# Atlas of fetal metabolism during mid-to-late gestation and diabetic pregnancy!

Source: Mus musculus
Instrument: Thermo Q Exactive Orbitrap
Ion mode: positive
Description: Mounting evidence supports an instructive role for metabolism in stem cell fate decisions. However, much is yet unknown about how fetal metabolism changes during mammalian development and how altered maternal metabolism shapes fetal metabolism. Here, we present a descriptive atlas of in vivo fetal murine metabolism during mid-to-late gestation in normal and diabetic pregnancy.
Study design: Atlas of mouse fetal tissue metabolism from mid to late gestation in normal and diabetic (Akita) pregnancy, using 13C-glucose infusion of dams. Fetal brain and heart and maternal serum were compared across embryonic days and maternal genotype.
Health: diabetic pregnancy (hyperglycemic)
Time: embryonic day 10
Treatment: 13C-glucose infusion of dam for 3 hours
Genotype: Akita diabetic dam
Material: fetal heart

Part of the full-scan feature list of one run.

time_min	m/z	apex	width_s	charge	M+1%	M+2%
6.83	167.070	3.0e4	16	-	-	-
6.83	194.010	2.9e4	19	-	-	-
6.83	228.054	2.8e4	13	-	-	-
6.83	384.150	2.7e4	16	-	-	-
6.83	142.086	2.5e4	52	-	-	-
6.83	150.076	2.5e4	45	-	-	-
6.83	330.130	2.4e4	19	-	-	-
6.83	155.045	2.4e4	26	-	-	-
6.83	214.071	2.4e4	13	-	-	-
6.83	187.108	2.3e4	19	-	-	-
6.83	209.988	2.1e4	19	-	-	-
6.83	156.984	2.1e4	16	-	-	-
6.83	228.098	2.1e4	29	-	-	-
6.83	228.144	2.1e4	13	-	-	-
6.83	188.092	1.9e4	39	-	-	-
6.83	171.138	1.6e4	35	-	-	-
6.83	174.113	1.5e4	35	-	-	-
6.88	148.097	1.9e5	22	-	-	-
6.88	204.118	1.8e5	16	1	21	-
6.88	285.129	1.8e5	16	-	-	-
6.88	229.118	1.6e5	64	-	-	-
6.88	213.094	1.2e5	57	-	-	-
6.88	201.108	1.2e5	13	-	-	-
6.88	224.096	1.2e5	16	-	-	-
6.88	719.058	1.1e5	19	-	-	-
6.88	223.081	1.1e5	16	-	-	-
6.88	276.192	1.1e5	16	-	-	-
6.88	240.118	9.8e4	22	-	-	-
6.88	163.060	9.1e4	16	-	-	-
6.88	231.118	8.9e4	16	-	-	-
6.88	181.033	8.6e4	13	-	-	-
6.88	190.082	7.7e4	16	-	-	-
6.88	338.050	7.5e4	19	-	-	-
6.88	574.095	7.3e4	23	1	23	-
6.88	302.145	6.9e4	12	-	-	-
6.88	186.107	6.8e4	19	-	-	-
6.88	225.100	6.5e4	16	-	-	-
6.88	376.342	6.5e4	13	-	-	-
6.88	202.069	6.3e4	32	-	-	-
6.88	318.095	6.2e4	9	-	-	-
6.88	332.075	6.1e4	26	-	-	-
6.88	707.076	6.1e4	13	-	-	-
6.88	340.047	6.1e4	13	-	-	-
6.88	292.103	6.0e4	12	-	-	-
6.88	302.071	6.0e4	19	-	-	-
6.88	145.050	5.3e4	13	-	-	-
6.88	287.135	5.2e4	13	-	-	-
6.88	148.061	5.1e4	26	-	-	-
6.88	244.049	4.9e4	12	-	-	-
6.88	135.067	4.7e4	79	-	-	-
6.88	178.071	4.5e4	19	-	-	-
6.88	226.103	4.5e4	12	-	-	-
6.88	209.069	4.1e4	32	-	-	-
6.88	220.064	4.0e4	16	-	-	-
6.88	721.055	3.9e4	13	-	-	-
6.88	183.044	3.7e4	29	-	-	-
6.88	219.098	3.3e4	25	-	-	-
6.88	444.057	3.2e4	13	-	-	-
6.88	446.054	3.0e4	16	-	-	-
6.88	244.118	2.9e4	32	-	-	-
6.88	193.082	2.9e4	26	-	-	-
6.88	218.102	2.8e4	42	-	-	-
6.88	204.026	2.7e4	16	-	-	-
6.88	173.081	2.7e4	29	-	-	-
6.88	246.181	2.6e4	26	-	-	-
6.88	360.140	2.5e4	19	-	-	-
6.88	240.108	2.5e4	19	-	-	-
6.88	260.172	2.4e4	23	-	-	-
6.88	196.007	2.2e4	19	-	-	-
6.88	168.961	2.2e4	13	-	-	-
6.88	348.070	2.2e4	16	-	-	-
6.88	168.069	2.0e4	42	-	-	-
6.88	141.114	1.8e4	39	-	-	-
6.88	246.097	1.8e4	19	-	-	-
6.88	174.076	1.8e4	26	-	-	-
6.94	164.030	1.2e5	19	-	-	-
6.94	218.045	1.1e5	19	-	-	-
6.94	212.126	1.1e5	35	-	-	-
6.94	306.116	1.1e5	19	1	27	12
6.94	120.051	9.0e4	22	-	-	-
6.94	310.121	7.6e4	19	-	-	-
6.94	212.137	6.3e4	23	-	-	-
6.94	120.070	6.3e4	19	-	-	-
6.94	320.074	5.6e4	16	-	-	-
6.94	401.215	5.3e4	29	-	-	-
6.94	216.087	5.1e4	25	-	-	-
6.94	300.129	4.6e4	16	-	-	-
6.94	249.037	4.4e4	23	-	-	-
6.94	314.085	3.8e4	19	-	-	-
6.94	237.077	3.0e4	19	-	-	-
6.94	326.156	2.4e4	19	-	-	-
6.94	375.117	2.3e4	13	-	-	-
6.99	274.090	1.3e5	19	1	26	22
6.99	193.095	1.1e5	32	-	-	-
6.99	245.075	1.1e5	16	-	-	-
6.99	237.108	6.4e4	22	-	-	-
6.99	206.063	5.1e4	26	-	-	-
6.99	342.151	4.7e4	13	-	-	-
6.99	198.043	4.1e4	16	-	-	-
6.99	261.138	4.1e4	22	-	-	-
6.99	279.048	3.7e4	19	-	-	-
6.99	277.100	3.6e4	13	-	-	-
6.99	310.113	3.5e4	16	-	-	-
6.99	274.187	3.1e4	19	-	-	-
6.99	307.110	3.0e4	13	-	-	-
6.99	316.162	2.5e4	45	-	-	-
6.99	444.151	2.5e4	26	-	-	-
6.99	141.999	2.4e4	16	-	-	-
6.99	167.154	2.1e4	16	-	-	-
6.99	218.150	2.0e4	13	-	-	-
6.99	193.134	1.7e4	38	-	-	-
6.99	247.080	1.7e4	29	-	-	-
7.04	212.129	1.7e5	76	-	-	-
7.04	120.080	1.3e5	19	-	-	-
7.04	247.140	9.3e4	19	-	-	-
7.04	120.061	7.4e4	13	-	-	-
7.04	219.027	6.5e4	29	-	-	-
7.04	176.092	4.9e4	58	-	-	-
7.04	358.197	4.5e4	16	-	-	-
7.04	463.196	3.9e4	13	-	-	-
7.04	280.109	3.6e4	22	-	-	-
7.04	251.095	3.6e4	13	-	-	-
7.04	121.063	3.5e4	19	-	-	-
7.04	474.162	3.5e4	16	-	-	-
7.04	360.150	3.3e4	13	-	-	-
7.04	735.234	3.3e4	16	-	-	-
7.04	188.129	2.9e4	48	-	-	-
7.04	194.103	2.8e4	19	-	-	-
7.04	362.101	2.3e4	19	-	-	-
7.10	174.088	1.3e5	22	-	-	-
7.10	120.030	9.0e4	22	-	-	-
7.10	219.048	8.5e4	22	-	-	-
7.10	312.116	7.2e4	19	-	-	-
7.10	140.034	6.0e4	38	-	-	-
7.10	378.081	6.0e4	19	-	-	-
7.10	375.199	4.2e4	19	-	-	-
7.10	141.030	4.1e4	16	-	-	-
7.10	257.153	3.7e4	35	-	-	-
7.10	445.164	3.0e4	22	-	-	-
7.10	382.200	2.4e4	52	-	-	-
7.10	414.140	2.1e4	13	-	-	-
7.10	155.107	1.9e4	42	-	-	-
7.15	258.218	2.0e5	13	-	-	-
7.15	258.055	1.2e5	13	-	-	-
7.15	469.198	1.1e5	19	-	-	-
7.15	258.167	1.1e5	22	-	-	-
7.15	219.134	8.2e4	22	-	-	-
7.15	102.128	7.4e4	25	-	-	-
7.15	330.139	5.5e4	35	-	-	-
7.15	244.079	4.9e4	22	-	-	-
7.15	440.061	4.3e4	28	-	-	-
7.20	132.091	1.7e5	25	-	-	-
7.20	258.149	1.4e5	16	-	-	-
7.20	209.073	1.4e5	22	-	-	-
7.20	361.087	1.2e5	25	-	-	-
7.20	383.087	9.9e4	22	-	-	-
7.20	258.088	9.6e4	22	-	-	-
7.20	515.213	9.4e4	13	-	-	-
7.20	258.136	8.0e4	25	-	-	-
7.20	104.108	7.0e4	22	-	-	-
7.20	283.110	5.3e4	22	-	-	-
7.20	182.045	4.8e4	47	-	-	-
7.20	86.096	4.4e4	19	-	-	-
7.20	98.984	4.2e4	13	-	-	-
7.20	262.103	4.1e4	13	-	-	-
7.20	178.059	3.7e4	13	-	-	-
7.20	335.095	3.7e4	13	-	-	-
7.20	114.055	2.9e4	38	-	-	-
7.20	346.107	2.7e4	28	-	-	-
7.20	71.073	2.3e4	19	-	-	-
7.20	170.118	2.2e4	48	-	-	-
7.26	343.153	2.0e5	22	1	14	-
7.26	124.999	1.4e5	22	-	-	-
7.26	245.080	1.1e5	16	-	-	-
7.26	231.098	1.0e5	38	-	-	-
7.26	86.061	6.4e4	80	-	-	-
7.26	196.061	6.2e4	38	-	-	-
7.26	328.187	6.1e4	22	-	-	-
7.26	257.080	4.2e4	19	-	-	-
7.26	270.119	3.8e4	16	-	-	-
7.26	103.123	3.4e4	22	-	-	-
7.26	428.176	2.3e4	16	-	-	-
7.31	523.048	2.0e5	12	-	-	-
7.31	315.149	2.0e5	28	-	-	-
7.31	398.033	2.0e5	12	-	-	-
7.31	90.033	1.3e5	16	-	-	-
7.31	90.059	1.2e5	16	-	-	-
7.31	389.179	9.5e4	16	-	-	-
7.31	312.139	8.9e4	28	-	-	-
7.31	332.091	8.8e4	38	-	-	-
7.31	405.209	7.8e4	22	-	-	-
7.31	273.018	7.3e4	16	-	-	-
7.31	446.159	6.9e4	22	-	-	-
7.31	87.079	6.3e4	19	-	-	-
7.31	371.327	5.3e4	19	-	-	-
7.31	284.080	5.2e4	28	-	-	-
7.31	131.082	4.9e4	19	-	-	-
7.31	705.223	4.1e4	16	-	-	-
7.31	327.008	2.3e4	95	-	-	-
7.31	239.149	1.9e4	19	-	-	-
7.31	233.113	1.8e4	32	-	-	-
7.36	343.164	1.4e5	25	-	-	-
7.36	258.052	1.1e5	22	-	-	-
7.36	263.146	1.1e5	16	-	-	-
7.36	301.143	1.0e5	25	-	-	-
7.36	468.109	7.3e4	15	-	-	-
7.36	406.128	6.9e4	25	-	-	-
7.36	593.123	5.8e4	15	-	-	-
7.36	91.053	5.5e4	22	-	-	-
7.36	93.075	4.7e4	19	-	-	-
7.36	340.084	4.3e4	12	-	-	-
7.36	72.056	4.1e4	16	-	-	-
7.36	93.042	2.8e4	16	-	-	-
7.36	215.103	2.5e4	44	-	-	-
7.36	118.069	2.4e4	59	-	-	-
7.41	715.128	2.0e5	18	1	29	27
7.41	126.005	2.0e5	28	-	-	-
7.41	129.066	1.9e5	25	-	-	-
7.41	170.058	1.9e5	22	-	-	-
7.41	114.067	1.6e5	22	-	-	-
7.41	132.085	1.4e5	25	-	-	-
7.41	90.058	1.0e5	18	-	-	-
7.41	90.078	8.4e4	25	-	-	-
7.41	751.093	6.2e4	19	-	-	-
7.41	840.141	6.2e4	15	-	-	-
7.41	442.052	5.8e4	22	-	-	-
7.41	90.079	5.8e4	18	-	-	-
7.41	217.130	5.3e4	22	-	-	-
7.41	718.136	5.2e4	15	-	-	-
7.41	126.015	4.9e4	25	-	-	-
7.41	965.156	4.9e4	12	-	-	-
7.41	126.031	3.5e4	25	-	-	-
7.41	472.265	3.2e4	15	-	-	-
7.41	203.049	2.9e4	19	-	-	-
7.46	90.065	1.5e5	9	-	-	-
7.46	126.003	1.3e5	22	-	-	-
7.46	126.018	1.2e5	25	-	-	-
7.46	518.093	8.6e4	28	-	-	-
7.46	156.056	7.0e4	16	-	-	-
7.46	876.108	5.3e4	22	-	-	-
7.46	110.008	5.1e4	25	-	-	-
7.46	232.082	3.2e4	19	-	-	-
7.46	251.080	3.0e4	16	-	-	-
7.51	735.100	2.0e5	25	1	35	29
7.51	147.102	1.5e5	28	-	-	-
7.51	860.115	1.2e5	19	1	44	26
7.51	127.019	1.0e5	22	-	-	-
7.51	393.078	7.5e4	16	-	-	-
7.51	110.014	6.4e4	25	-	-	-
7.51	725.196	5.4e4	34	1	41	-
7.51	985.128	5.3e4	16	-	-	-
7.51	673.591	4.1e4	19	-	-	-
7.51	130.010	3.9e4	25	-	-	-
7.51	163.978	3.4e4	44	-	-	-
7.51	148.032	3.1e4	25	-	-	-
7.51	230.045	3.1e4	34	-	-	-
7.51	252.144	2.1e4	28	-	-	-
7.57	92.017	2.1e5	25	-	-	-
7.57	360.056	1.1e5	25	-	-	-
7.57	147.086	7.2e4	25	-	-	-
7.57	130.033	6.6e4	31	-	-	-
7.57	111.027	6.5e4	22	-	-	-
7.57	156.083	5.6e4	44	-	-	-
7.57	272.091	4.8e4	25	-	-	-
7.57	189.123	3.7e4	41	-	-	-
7.57	130.069	3.3e4	16	-	-	-
7.57	212.109	3.2e4	25	-	-	-
7.57	330.170	3.2e4	95	-	-	-
7.57	337.110	3.0e4	34	-	-	-
7.57	302.146	2.7e4	40	-	-	-
7.57	111.025	2.6e4	22	-	-	-
7.57	362.052	2.4e4	22	-	-	-
7.57	204.996	2.3e4	28	-	-	-
7.62	272.080	1.9e5	28	1	21	21
7.62	126.059	1.5e5	25	-	-	-
7.62	351.080	1.0e5	22	1	30	-
7.62	125.984	9.3e4	34	-	-	-
7.62	136.061	8.2e4	25	-	-	-
7.62	152.093	7.2e4	22	-	-	-
7.62	353.087	5.5e4	19	-	-	-
7.62	219.047	4.4e4	19	-	-	-
7.62	131.047	3.7e4	19	-	-	-
7.62	506.126	3.3e4	16	-	-	-
7.62	647.135	2.9e4	22	-	-	-
7.62	91.287	2.8e4	25	-	-	-
7.62	520.086	2.5e4	19	-	-	-
7.62	161.092	2.3e4	19	-	-	-
7.62	142.087	2.2e4	31	-	-	-
7.62	85.048	1.9e4	19	-	-	-
7.67	789.131	1.7e5	22	1	27	-
7.67	101.071	1.7e5	28	-	-	-
7.67	147.031	1.6e5	12	-	-	-
7.67	147.066	1.2e5	28	-	-	-
7.67	171.077	1.0e5	28	-	-	-
7.67	73.790	9.8e4	19	-	-	-
7.67	426.048	7.4e4	28	-	-	-
7.67	278.100	7.4e4	22	-	-	-
7.67	469.076	7.2e4	22	-	-	-
7.67	522.121	6.6e4	25	-	-	-
7.67	757.082	6.3e4	25	-	-	-
7.67	367.150	6.2e4	19	-	-	-
7.67	598.099	5.9e4	25	-	-	-
7.67	723.114	5.7e4	19	-	-	-
7.67	542.068	5.5e4	19	-	-	-
7.67	719.105	5.1e4	16	-	-	-
7.67	110.031	4.1e4	16	-	-	-
7.67	75.032	3.1e4	37	-	-	-
7.67	151.087	2.9e4	31	-	-	-
7.67	201.124	2.8e4	19	-	-	-
7.67	244.166	2.6e4	25	-	-	-
7.67	228.232	2.3e4	22	-	-	-
7.67	848.128	2.2e4	16	-	-	-
7.67	73.902	2.1e4	13	-	-	-
7.72	123.056	1.2e5	28	-	-	-
7.72	147.063	1.1e5	28	-	-	-
7.72	258.075	9.6e4	25	-	-	-
7.72	208.118	8.9e4	28	-	-	-
7.72	212.085	8.9e4	22	-	-	-
7.72	914.145	7.5e4	25	-	-	-
7.72	594.090	6.6e4	22	-	-	-
7.72	508.105	6.5e4	22	-	-	-
7.72	219.040	5.3e4	25	-	-	-
7.72	119.118	4.8e4	15	-	-	-
7.72	272.172	4.4e4	25	-	-	-
7.72	633.119	4.1e4	12	-	-	-
7.72	87.056	4.0e4	34	-	-	-
7.72	669.133	3.3e4	16	-	-	-
7.72	173.092	3.3e4	25	-	-	-
7.72	134.058	3.1e4	15	-	-	-
7.72	217.107	3.0e4	25	-	-	-
7.72	111.075	2.8e4	47	-	-	-
7.72	231.134	2.5e4	19	-	-	-
7.72	166.107	2.0e4	19	-	-	-
7.77	473.120	1.7e5	22	1	16	-
7.77	156.098	1.0e5	50	-	-	-
7.77	167.034	8.1e4	22	-	-	-
7.77	116.035	4.8e4	22	-	-	-
7.77	382.038	4.7e4	22	-	-	-
7.77	344.148	4.2e4	22	-	-	-
7.77	507.053	3.9e4	22	-	-	-
7.77	269.106	2.3e4	19	-	-	-
7.77	223.092	2.0e4	12	-	-	-
7.77	344.066	1.9e4	15	-	-	-
7.83	361.183	1.4e5	22	1	17	-
7.83	220.082	1.0e5	22	1	25	-
7.83	169.058	9.8e4	25	-	-	-
7.83	156.070	7.6e4	41	-	-	-
7.83	270.064	7.5e4	37	-	-	-
7.83	146.165	5.9e4	113	-	-	-
7.83	323.145	5.3e4	25	-	-	-
7.83	268.103	5.1e4	28	-	-	-
7.83	550.161	4.0e4	22	-	-	-
7.83	133.043	3.3e4	15	-	-	-
7.83	112.051	2.3e4	12	-	-	-
7.83	251.070	2.1e4	19	-	-	-
7.88	155.043	1.8e5	19	-	-	-
7.88	144.982	1.4e5	255	-	-	-
7.88	157.074	1.1e5	53	-	-	-
7.88	219.098	1.0e5	19	-	-	-
7.88	433.106	8.2e4	19	-	-	-
7.88	231.065	6.7e4	12	-	-	-
7.88	352.102	6.0e4	19	-	-	-
7.88	87.045	5.4e4	16	-	-	-
7.88	397.094	4.4e4	15	-	-	-
7.88	413.089	4.4e4	15	-	-	-
7.88	171.017	3.1e4	12	-	-	-
7.88	116.107	2.7e4	15	-	-	-
7.88	301.134	1.9e4	15	-	-	-
7.93	315.158	2.0e5	19	-	-	-
7.93	273.075	1.3e5	19	-	-	-
7.93	318.129	1.1e5	37	1	27	-
7.93	156.024	7.1e4	25	-	-	-
7.93	233.077	7.0e4	16	-	-	-
7.93	346.047	6.5e4	16	-	-	-
7.93	295.114	6.4e4	44	-	-	-
7.93	201.054	6.2e4	13	-	-	-
7.93	266.123	5.8e4	19	-	-	-
7.93	324.150	3.9e4	41	-	-	-
7.93	657.275	3.9e4	15	-	-	-
7.93	276.084	2.5e4	31	-	-	-
7.93	257.153	2.1e4	22	-	-	-
7.98	519.179	1.2e5	16	-	-	-
7.98	291.085	1.2e5	25	-	-	-
7.98	124.999	1.0e5	15	-	-	-
7.98	203.114	8.6e4	19	-	-	-
7.98	293.092	7.6e4	22	-	-	-
7.98	310.057	7.6e4	25	-	-	-
7.98	98.983	6.7e4	13	-	-	-
7.98	238.045	5.9e4	13	-	-	-
7.98	265.024	5.4e4	16	-	-	-
7.98	305.101	4.7e4	19	-	-	-
7.98	188.128	3.2e4	28	-	-	-
8.04	435.128	1.5e5	19	-	-	-
8.04	331.069	1.1e5	15	-	-	-
8.04	436.131	8.6e4	15	-	-	-
8.04	361.155	6.3e4	31	-	-	-
8.04	148.087	5.4e4	22	-	-	-
8.04	252.108	4.7e4	25	-	-	-
8.04	175.108	4.6e4	28	-	-	-
8.04	441.148	4.6e4	15	-	-	-
